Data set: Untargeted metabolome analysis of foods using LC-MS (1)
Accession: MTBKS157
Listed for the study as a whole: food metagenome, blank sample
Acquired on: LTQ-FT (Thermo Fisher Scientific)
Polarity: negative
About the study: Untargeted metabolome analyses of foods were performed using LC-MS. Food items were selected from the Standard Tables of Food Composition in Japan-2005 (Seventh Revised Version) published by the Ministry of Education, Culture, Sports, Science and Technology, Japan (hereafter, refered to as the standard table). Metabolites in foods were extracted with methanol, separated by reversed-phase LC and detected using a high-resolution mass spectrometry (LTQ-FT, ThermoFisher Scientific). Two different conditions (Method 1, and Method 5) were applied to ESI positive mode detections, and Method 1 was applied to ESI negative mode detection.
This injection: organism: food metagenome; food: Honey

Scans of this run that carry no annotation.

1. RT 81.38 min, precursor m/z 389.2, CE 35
373.4=0.18
372.3=0.17
371.3=1.00
357.3=0.16
355.5=0.04
353.3=0.10
347.3=0.04
345.2=0.07
343.2=0.07
341.2=0.04
339.4=0.14
329.2=0.12
327.4=0.24
321.3=0.05
317.3=0.04
298.7=0.06
293.3=0.05
233.1=0.05
227.2=0.13
205.1=0.54
199.2=0.10
186.9=0.12
185.3=0.13
177.1=0.17
171.1=0.42
159.1=0.05
154.9=0.06
130.9=0.05

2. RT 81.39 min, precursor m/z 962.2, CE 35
944.9=0.11
943.7=0.86
916.1=0.50
746.4=1.00
567.6=0.12
457.6=0.20

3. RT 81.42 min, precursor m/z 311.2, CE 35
311.2=0.17
296.9=0.02
293.2=0.90
292.2=0.13
269.2=0.05
267.3=0.28
265.2=0.08
250.8=0.03
249.2=0.17
248.2=0.37
247.2=0.05
239.3=0.04
225.1=0.04
223.6=0.02
212.1=0.03
210.6=0.05
199.1=0.02
198.2=0.05
197.0=0.15
185.0=0.03
184.1=0.14
182.9=1.00

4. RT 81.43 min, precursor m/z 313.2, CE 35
298.1=0.05
297.3=0.17
296.4=0.04
295.3=1.00
294.3=0.09
285.3=0.07
283.9=0.03
283.0=0.04
277.1=0.04
271.5=0.03
269.2=0.57
267.2=0.75
265.1=0.04
255.3=0.02
253.4=0.06
251.3=0.47
245.0=0.03
241.3=0.07
229.2=0.06
225.0=0.07
213.0=0.10
201.4=0.07
199.3=0.06
197.1=0.03
186.1=0.03
185.0=0.12
183.4=0.04
170.9=0.05

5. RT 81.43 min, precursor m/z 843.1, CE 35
824.9=0.17
824.1=0.23
811.1=0.19
806.3=0.73
798.8=0.61
797.1=0.20
774.2=0.37
771.7=0.57
768.2=0.92
762.7=0.20
757.2=1.00
754.2=0.61
737.2=0.23
638.6=0.35
531.3=0.35
486.4=0.13
431.8=0.26
429.4=0.56
339.4=0.25
295.4=0.27

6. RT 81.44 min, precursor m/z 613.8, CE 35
596.4=0.31
595.4=0.92
582.0=1.00
570.2=0.21
568.3=0.45
567.6=0.99
566.5=0.29
553.6=0.11
551.3=0.23
545.2=0.66
543.1=0.60
541.7=0.49
514.6=0.15
511.4=0.28
485.4=0.26
452.6=0.36
444.4=0.22
425.2=0.81
373.2=0.14
361.5=0.15
277.0=0.34
265.1=0.16
256.2=0.20
227.8=0.11
221.2=0.31
213.5=0.14

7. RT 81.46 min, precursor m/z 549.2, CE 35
531.2=0.05
521.2=0.10
503.2=1.00
494.9=0.07
489.3=0.07
477.3=0.04
469.2=0.03
361.1=0.02
337.4=0.02
303.3=0.04

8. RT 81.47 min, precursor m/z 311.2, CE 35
311.2=0.14
294.2=0.03
293.3=0.76
292.3=0.13
291.2=0.04
267.3=0.19
266.5=0.08
265.3=0.06
251.3=0.03
249.2=0.19
248.3=0.25
247.2=0.07
243.0=0.05
241.2=0.02
239.2=0.04
226.5=0.03
225.1=0.05
212.0=0.03
198.0=0.02
197.0=0.11
195.3=0.05
184.1=0.15
183.0=1.00
170.9=0.03
170.1=0.07

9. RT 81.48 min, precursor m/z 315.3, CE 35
301.2=0.10
300.1=0.09
299.3=0.04
297.3=1.00
293.3=0.05
283.0=0.04
279.4=0.02
271.2=0.11
268.1=0.02
257.2=0.03
255.3=0.21
253.3=0.35
251.2=0.04
241.2=0.04
235.1=0.03
231.1=0.02
173.2=0.04
171.0=0.03
155.2=0.04

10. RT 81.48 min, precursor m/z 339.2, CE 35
339.2=0.03
323.3=0.18
321.3=1.00
311.3=0.04
295.3=0.10
293.2=0.05
292.6=0.03
283.0=0.02
277.3=0.09
245.3=0.03
184.0=0.03
183.0=0.32
170.0=0.03

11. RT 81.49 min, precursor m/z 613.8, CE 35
596.2=0.20
595.1=0.94
585.6=0.23
576.8=0.15
569.5=0.15
567.1=1.00
560.1=0.83
541.3=0.10
540.0=0.17
514.3=0.39
493.2=0.32
490.5=0.39
482.5=0.35
475.5=0.22
469.1=0.70
455.3=0.14
444.5=0.40
390.0=0.13
371.6=0.13
349.2=0.13
340.0=0.22
322.9=0.20
304.0=0.14
275.6=0.11
263.4=0.35
252.6=0.39

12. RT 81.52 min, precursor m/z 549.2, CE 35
533.1=0.04
531.3=0.17
521.5=0.05
520.9=0.18
507.1=0.11
505.5=0.07
503.2=1.00
487.3=0.04
477.3=0.05
471.2=0.03
463.4=0.02
459.6=0.03
369.3=0.04
325.3=0.02
204.1=0.02
199.0=0.02

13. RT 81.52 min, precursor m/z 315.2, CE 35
314.9=0.02
301.1=0.06
300.2=0.14
297.3=1.00
295.3=0.06
293.3=0.02
279.4=0.11
273.3=0.02
271.0=0.13
269.4=0.08
268.6=0.04
256.9=0.03
255.3=0.35
253.3=0.28
250.2=0.03
244.2=0.03
235.2=0.05
227.3=0.02
213.2=0.02
201.1=0.03
171.2=0.03

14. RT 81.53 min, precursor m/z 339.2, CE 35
339.3=0.05
323.3=0.17
322.2=0.04
321.3=1.00
295.4=0.08
293.1=0.03
277.3=0.08
184.0=0.04
183.0=0.38
170.0=0.02

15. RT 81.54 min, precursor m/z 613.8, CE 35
598.4=0.23
596.0=0.55
595.3=0.69
575.5=0.26
563.7=0.36
555.7=0.31
542.6=0.25
541.3=0.50
517.1=0.24
513.5=0.23
511.6=0.19
493.4=0.15
485.5=0.80
470.5=0.34
467.8=0.40
463.5=0.32
459.5=0.18
457.3=0.37
452.1=0.81
443.3=0.10
433.0=0.23
414.5=1.00
411.1=0.13
391.3=0.13
262.2=0.25
180.9=0.21

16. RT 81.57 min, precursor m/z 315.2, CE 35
301.1=0.05
300.1=0.18
299.3=0.10
297.4=1.00
295.3=0.07
287.5=0.06
279.2=0.06
271.2=0.14
270.5=0.05
268.9=0.09
255.2=0.31
253.4=0.33
243.5=0.06
239.0=0.03
215.1=0.02
199.3=0.02
171.1=0.03
148.9=0.02
141.2=0.02

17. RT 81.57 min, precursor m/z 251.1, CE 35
251.1=1.00
233.1=0.76
223.2=0.28
222.5=0.15
220.3=0.05
209.5=0.25
208.8=0.37
207.1=0.29
193.2=0.05
191.1=0.12
189.1=0.12
181.2=0.09
179.0=0.11
167.2=0.05
161.0=0.15
155.0=0.04
152.9=0.04
149.0=0.16
142.8=0.04
139.0=0.04
131.1=0.04
126.9=0.08
124.0=0.04
121.2=0.04
114.8=0.08
113.0=0.10
88.9=0.17
85.1=0.18

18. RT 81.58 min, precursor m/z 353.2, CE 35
337.4=0.29
336.6=0.07
335.3=1.00
333.5=0.03
311.2=0.03
309.2=0.06
307.0=0.08
291.2=0.07
272.5=0.05
271.4=0.03
259.2=0.13
253.2=0.03
239.2=0.02
217.2=0.02
207.4=0.02
182.9=0.04
125.3=0.03

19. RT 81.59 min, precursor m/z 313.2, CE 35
313.3=0.04
298.4=0.02
297.2=0.08
295.3=1.00
293.2=0.03
285.4=0.06
277.5=0.04
270.1=0.03
269.1=0.61
267.3=0.73
265.3=0.02
253.2=0.20
251.1=0.24
249.3=0.05
241.3=0.07
239.1=0.06
229.2=0.02
227.2=0.08
213.1=0.06
199.2=0.13
197.1=0.12
185.5=0.05
184.6=0.06
183.1=0.03
182.1=0.03
177.7=0.05
165.3=0.03
151.5=0.04

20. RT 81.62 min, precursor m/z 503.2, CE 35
487.1=0.08
485.0=0.16
459.6=0.14
458.6=0.13
457.3=0.51
456.0=0.05
447.3=0.10
443.3=0.10
433.0=0.09
431.2=0.05
421.6=0.12
413.3=0.09
411.3=0.06
407.1=0.08
399.1=0.06
397.0=0.11
392.9=0.11
341.2=0.28
337.8=0.07
323.1=1.00
280.8=0.08
258.9=0.07
227.1=0.07
221.1=0.06
179.0=0.58
162.9=0.07
161.0=0.44
143.0=0.10

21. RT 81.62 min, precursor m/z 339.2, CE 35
339.3=0.06
323.3=0.13
321.2=1.00
295.2=0.07
293.0=0.06
277.0=0.13
251.4=0.02
197.1=0.03
184.1=0.05
183.0=0.26

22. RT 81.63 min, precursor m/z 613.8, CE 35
597.0=0.54
596.2=0.83
595.2=0.10
583.1=0.42
578.4=0.34
577.0=0.32
575.4=0.68
569.4=0.30
568.2=0.19
567.2=1.00
553.4=0.10
546.4=0.17
523.0=0.22
516.0=0.27
488.7=0.17
483.4=0.21
467.3=0.17
441.2=0.29
384.0=0.30
304.2=0.12
278.0=0.15
271.2=0.36
263.8=0.34
209.0=0.18

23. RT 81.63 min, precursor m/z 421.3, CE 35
404.3=0.04
403.4=0.86
402.6=0.28
393.1=0.06
390.8=0.03
385.5=0.04
377.4=0.31
375.1=0.16
373.0=0.02
361.2=0.04
357.3=1.00
353.5=0.08
349.3=0.10
339.5=0.36
335.0=0.05
333.4=0.04
325.3=0.15
322.2=0.06
321.5=0.04
313.3=0.04
285.5=0.07
258.9=0.05
255.1=0.03
241.2=0.03
163.0=0.02
161.2=0.03
143.2=0.05
124.2=0.04

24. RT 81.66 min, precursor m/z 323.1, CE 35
307.2=0.02
305.2=0.42
293.1=0.06
277.2=0.03
275.1=0.07
263.1=0.03
251.0=0.02
249.0=0.03
235.2=0.09
233.0=0.88
221.1=0.18
215.1=0.05
211.0=0.03
203.0=0.14
179.0=0.08
160.9=1.00
159.0=0.04
143.0=0.22
141.0=0.02
130.9=0.07
129.1=0.05
124.9=0.06
119.0=0.06
114.9=0.02
113.0=0.27
100.9=0.18

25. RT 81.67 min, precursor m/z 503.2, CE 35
486.0=0.04
485.1=0.23
475.0=0.06
459.2=0.71
457.4=0.24
456.7=0.16
454.4=0.05
448.9=0.05
446.8=0.07
443.1=0.06
442.2=0.20
441.2=0.07
434.4=0.10
431.1=0.09
430.4=0.05
425.3=0.06
410.9=0.10
387.1=0.07
355.4=0.07
341.2=0.39
323.2=1.00
317.1=0.05
280.8=0.08
221.0=0.28
178.8=0.32
161.0=0.58
149.0=0.04
142.9=0.08

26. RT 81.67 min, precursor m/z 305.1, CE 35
287.3=1.00
286.3=0.29
277.1=0.16
275.0=0.19
261.1=0.24
259.0=0.14
245.2=0.11
243.1=0.10
238.9=0.09
232.8=0.30
227.1=0.14
217.0=0.11
215.1=0.39
197.2=0.13
179.0=0.14
169.2=0.12
167.0=0.12
161.0=0.71
151.0=0.17
143.1=0.59
141.0=0.22
131.0=0.09
127.2=0.23
125.1=0.20
112.9=0.22
111.0=0.10
100.8=0.23
96.9=0.24

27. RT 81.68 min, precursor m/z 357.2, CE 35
341.3=0.10
339.3=1.00
323.3=0.09
315.3=0.03
313.3=0.03
285.2=0.08
271.2=0.03
269.2=0.02
257.1=0.02

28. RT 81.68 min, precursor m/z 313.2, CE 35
298.3=0.03
297.2=0.09
295.2=1.00
285.3=0.06
281.2=0.02
277.2=0.07
270.3=0.02
269.3=0.37
267.3=0.40
253.4=0.08
252.7=0.04
251.2=0.28
249.5=0.03
241.2=0.04
239.3=0.04
237.2=0.03
225.3=0.04
213.2=0.06
207.1=0.03
199.4=0.05
197.1=0.06
185.1=0.06
184.2=0.03
183.4=0.10
179.0=0.03
171.1=0.03

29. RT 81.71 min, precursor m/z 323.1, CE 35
305.1=0.60
293.2=0.03
279.1=0.06
275.1=0.05
263.1=0.05
251.2=0.04
245.1=0.02
235.1=0.06
233.0=0.77
221.1=0.17
215.1=0.04
203.1=0.14
197.1=0.04
185.0=0.04
179.1=0.16
177.0=0.02
173.0=0.03
167.1=0.06
163.0=0.03
160.9=1.00
154.9=0.02
143.0=0.26
131.0=0.07
128.9=0.03
125.0=0.06
119.0=0.02
113.0=0.31
100.9=0.20

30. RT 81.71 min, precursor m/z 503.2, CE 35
488.5=0.12
485.2=0.38
466.9=0.10
459.2=0.28
457.5=0.11
456.7=0.18
443.3=0.08
441.3=0.16
425.7=0.08
413.3=0.17
412.2=0.05
366.2=0.08
341.1=0.18
329.7=0.05
325.0=0.07
323.2=1.00
305.5=0.04
299.2=0.07
292.0=0.08
281.1=0.11
273.4=0.11
270.3=0.05
262.9=0.07
256.2=0.07
253.1=0.05
221.1=0.31
178.8=0.16
160.8=0.20
